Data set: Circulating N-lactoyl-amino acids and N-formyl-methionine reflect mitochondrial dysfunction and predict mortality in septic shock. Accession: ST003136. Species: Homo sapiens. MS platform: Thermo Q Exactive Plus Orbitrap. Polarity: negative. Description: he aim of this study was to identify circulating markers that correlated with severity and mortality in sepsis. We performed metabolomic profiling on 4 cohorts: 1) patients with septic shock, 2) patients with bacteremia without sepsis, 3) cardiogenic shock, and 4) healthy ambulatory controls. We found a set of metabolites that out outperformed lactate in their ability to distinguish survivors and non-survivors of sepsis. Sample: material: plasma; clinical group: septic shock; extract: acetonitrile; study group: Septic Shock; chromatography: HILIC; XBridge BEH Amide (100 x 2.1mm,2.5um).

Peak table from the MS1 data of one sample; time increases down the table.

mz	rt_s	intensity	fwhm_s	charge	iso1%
125.036	255	5.1e4	23	-	-
309.100	255	4.8e4	5	-	-
151.040	255	4.0e4	43	-	-
140.046	255	3.6e4	35	-	-
134.918	255	3.5e4	19	-	-
212.090	256	2.6e5	6	-	-
98.949	256	1.9e5	24	-	-
143.046	256	1.9e5	7	-	-
131.084	256	1.6e5	7	-	-
296.074	256	1.4e5	6	-	-
257.819	256	1.2e5	5	-	-
182.049	256	1.0e5	6	-	-
185.043	256	1.0e5	6	-	-
229.048	256	1.0e5	6	-	-
109.041	256	9.4e4	50	-	-
317.039	256	9.0e4	6	-	-
255.822	256	8.5e4	5	-	-
188.093	256	8.2e4	6	-	-
166.984	256	7.1e4	25	-	-
302.110	256	6.4e4	11	-	-
138.019	256	5.1e4	24	-	-
91.051	257	3.6e5	6	-	-
233.078	257	3.1e5	7	-	-
253.108	257	1.6e5	6	-	-
172.958	257	7.0e4	27	-	-
99.957	257	4.7e4	11	-	-
271.155	257	4.5e4	5	-	-
113.061	257	3.8e4	12	-	-
541.265	258	6.9e5	7	1	26
103.015	258	1.8e5	6	-	-
118.918	258	1.1e5	19	-	-
358.980	258	1.0e5	7	-	-
165.019	258	8.2e4	14	-	-
183.041	258	6.2e4	6	-	-
328.040	258	6.1e4	10	-	-
394.956	258	5.6e4	6	-	-
396.953	258	4.1e4	6	-	-
316.995	258	4.0e4	5	-	-
139.015	258	3.2e4	12	-	-
294.113	260	6.4e5	7	2	27
301.021	260	5.2e5	8	1	12
327.024	260	4.5e5	7	1	10
306.058	260	3.4e5	7	1	12
574.092	260	2.9e5	7	1	22
487.132	260	2.8e5	6	-	-
589.232	260	2.0e5	7	1	30
379.034	260	1.4e5	5	-	-
279.039	260	1.4e5	6	-	-
580.112	260	1.2e5	7	-	-
244.060	260	1.2e5	7	-	-
265.044	260	1.1e5	6	-	-
360.977	260	5.6e4	6	-	-
342.988	260	4.7e4	7	-	-
360.998	260	4.6e4	7	-	-
632.050	260	4.0e4	7	-	-
430.005	260	3.8e4	6	-	-
314.907	260	3.8e4	10	-	-
253.217	260	3.2e4	28	-	-
201.107	260	2.8e4	7	-	-
427.085	261	3.3e5	7	-	-
96.021	261	2.1e5	9	-	-
527.213	261	1.9e5	7	-	-
298.933	261	1.8e5	11	-	-
384.080	261	1.6e5	5	-	-
350.039	261	1.5e5	7	-	-
300.930	261	1.2e5	9	-	-
449.068	261	9.6e4	5	-	-
539.250	261	8.7e4	7	-	-
124.023	261	7.3e4	6	-	-
356.892	261	7.2e4	9	-	-
358.889	261	6.9e4	9	-	-
325.066	261	5.9e4	7	-	-
412.039	261	5.0e4	5	-	-
509.114	261	4.8e4	5	-	-
168.012	261	4.8e4	5	-	-
227.202	261	4.2e4	44	-	-
383.024	261	3.5e4	6	-	-
140.010	262	6.0e5	10	-	-
240.975	262	4.7e5	10	-	-
244.083	262	4.7e5	6	-	-
139.026	262	3.5e5	7	-	-
312.109	262	3.4e5	5	-	-
254.080	262	2.6e5	5	-	-
97.005	262	2.3e5	9	-	-
124.002	262	2.2e5	41	-	-
389.021	262	2.1e5	6	-	-
184.013	262	2.1e5	9	-	-
242.972	262	1.9e5	9	-	-
280.059	262	9.3e4	4	-	-
212.002	262	9.3e4	6	-	-
367.039	262	9.1e4	6	-	-
256.077	262	8.9e4	5	-	-
446.980	262	7.1e4	6	-	-
300.952	262	7.0e4	7	-	-
204.998	262	4.0e4	6	-	-
322.978	262	2.9e4	6	-	-
154.062	263	4.8e5	6	-	-
280.071	263	3.6e5	7	-	-
220.063	263	2.5e5	6	-	-
216.056	263	2.4e5	6	-	-
200.104	263	2.2e5	10	-	-
282.068	263	1.3e5	7	-	-
219.066	263	6.1e4	9	-	-
671.318	263	5.6e4	7	-	-
307.090	263	5.6e4	6	-	-
300.040	263	5.2e4	5	-	-
122.000	263	4.0e4	10	-	-
265.019	263	3.7e4	5	-	-
158.082	264	5.1e5	7	-	-
247.063	264	2.1e5	7	-	-
216.088	264	1.5e5	10	-	-
261.029	264	7.9e4	5	-	-
267.994	264	5.8e4	9	-	-
328.055	264	5.1e4	5	-	-
299.044	264	4.8e4	7	-	-
158.939	264	4.4e4	17	-	-
302.053	264	4.2e4	6	-	-
246.067	264	4.2e4	6	-	-
250.982	264	3.7e4	13	-	-
178.991	264	3.6e4	5	-	-
195.064	266	1.5e5	6	-	-
176.994	266	1.1e5	9	-	-
225.113	266	7.1e4	18	-	-
277.119	266	4.0e4	7	-	-
235.072	266	3.7e4	5	-	-
170.080	266	3.3e4	5	-	-
128.072	267	7.4e5	6	1	7
243.018	267	2.8e5	7	-	-
174.077	267	2.7e5	6	-	-
233.026	267	1.4e5	6	-	-
172.062	267	1.4e5	6	-	-
212.091	267	1.1e5	7	-	-
288.091	267	1.1e5	10	-	-
130.092	267	1.1e5	6	-	-
146.966	267	1.0e5	12	-	-
212.024	267	7.2e4	5	-	-
309.086	267	7.1e4	7	-	-
200.043	267	6.6e4	11	-	-
117.929	267	6.1e4	24	-	-
257.140	267	5.5e4	6	-	-
157.037	267	5.3e4	12	-	-
217.119	267	4.7e4	6	-	-
235.023	267	4.5e4	5	-	-
316.890	267	3.1e4	9	-	-
181.037	268	4.1e5	6	-	-
130.083	268	1.2e5	5	-	-
74.962	268	1.2e5	24	-	-
219.078	268	8.1e4	10	-	-
336.061	268	5.6e4	6	-	-
76.959	268	5.1e4	17	-	-
146.082	268	5.0e4	7	-	-
156.965	268	5.0e4	13	-	-
102.038	268	5.0e4	47	-	-
222.937	268	4.1e4	11	-	-
156.067	268	4.1e4	18	-	-
256.935	268	3.2e4	9	-	-
234.887	268	3.0e4	7	-	-
218.020	269	2.5e5	5	-	-
152.996	269	2.4e5	5	-	-
194.046	269	1.5e5	10	-	-
260.078	269	1.3e5	6	-	-
381.152	269	9.1e4	4	-	-
220.017	269	8.1e4	5	-	-
300.084	269	5.6e4	6	-	-
322.178	269	4.0e4	6	-	-
292.845	269	3.5e4	7	-	-
280.979	269	3.5e4	9	-	-
272.883	269	3.1e4	10	-	-
296.927	269	2.8e4	5	-	-
249.079	271	4.9e5	6	1	8
283.078	271	3.1e5	7	-	-
282.006	271	1.9e5	7	-	-
252.089	271	1.3e5	6	-	-
211.083	271	1.3e5	7	-	-
205.035	271	1.2e5	16	-	-
304.044	271	1.2e5	9	-	-
248.083	271	1.1e5	7	-	-
199.059	271	1.0e5	10	-	-
231.068	271	9.1e4	9	-	-
255.035	271	9.0e4	7	-	-
220.083	271	8.3e4	11	-	-
309.100	271	6.8e4	7	-	-
339.964	271	4.7e4	5	-	-
250.987	271	4.3e4	5	-	-
306.041	271	3.7e4	6	-	-
264.086	271	3.5e4	5	-	-
303.118	271	3.5e4	11	-	-
175.061	271	3.4e4	5	-	-
232.890	271	3.1e4	10	-	-
251.093	271	2.8e4	5	-	-
195.811	272	6.2e5	6	-	-
137.036	272	5.0e5	7	1	6
260.024	272	4.5e5	9	-	-
116.973	272	4.1e5	13	-	-
199.805	272	3.8e5	6	-	-
102.056	272	1.8e5	6	-	-
233.057	272	1.7e5	11	-	-
93.046	272	1.3e5	6	-	-
311.116	272	1.2e5	5	-	-
100.077	272	7.9e4	6	-	-
